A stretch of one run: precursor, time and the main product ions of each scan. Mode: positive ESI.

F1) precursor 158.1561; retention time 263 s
mz,intensity
86.102,207
102.093,427
130.067,188
141.090,246
141.980,234
153.974,154
158.154,999

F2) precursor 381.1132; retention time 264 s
mz,intensity
119.087,592
221.096,481
287.017,462
319.190,444
331.209,999
347.177,426
349.221,389
359.240,407
366.993,555
379.226,444

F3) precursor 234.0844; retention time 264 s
mz,intensity
105.032,680
161.001,999
163.098,666
187.010,897
215.131,666
234.083,637

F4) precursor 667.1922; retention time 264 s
mz,intensity
146.945,171
185.095,193
306.040,168
338.118,196
350.207,162
353.078,999
354.084,297
355.078,232
630.068,190
655.390,171

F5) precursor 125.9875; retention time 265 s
mz,intensity
84.961,999
85.067,167
97.074,266
108.046,261
122.130,30

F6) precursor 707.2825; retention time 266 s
mz,intensity
175.111,207
325.052,196
337.103,406
365.137,999
366.138,292
390.959,182
409.056,238
421.858,199
423.304,187
479.275,207

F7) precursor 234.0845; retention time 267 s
mz,intensity
106.042,379
121.909,63
145.079,63
175.043,316
197.013,526
207.053,273
221.064,494
234.085,999

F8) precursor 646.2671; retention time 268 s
mz,intensity
149.062,575
295.211,139
315.123,302
316.121,146
332.155,275
337.106,999
338.114,164
347.058,142
377.980,158
458.095,152

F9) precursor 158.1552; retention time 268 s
mz,intensity
97.068,91
115.892,187
141.105,255
141.959,173
147.056,101
158.156,999

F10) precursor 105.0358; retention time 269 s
mz,intensity
84.023,302
101.918,268
103.531,297
105.036,999

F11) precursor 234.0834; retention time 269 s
mz,intensity
105.034,391
118.091,539
151.070,513
157.105,426
157.127,495
176.104,356
199.066,547
199.142,460
217.107,530
234.080,999

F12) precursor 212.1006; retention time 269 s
mz,intensity
105.035,759
123.097,146
149.062,999
150.065,86
150.992,43
153.080,94
154.102,101
169.088,132
179.010,142
206.002,110

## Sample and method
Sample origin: Homo sapiens
Acquired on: maXis
Preparation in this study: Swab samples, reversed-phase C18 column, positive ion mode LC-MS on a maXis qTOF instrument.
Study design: Skin and body-site metabolomes of human volunteers (surfers) sampled at several body sites. Each volunteer was swabbed at up to nine body sites, allowing comparison of metabolite profiles between body sites.
Material: swab, eye
Method: C18 column, positive mode, maXis
Data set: Surferbiome Morocco
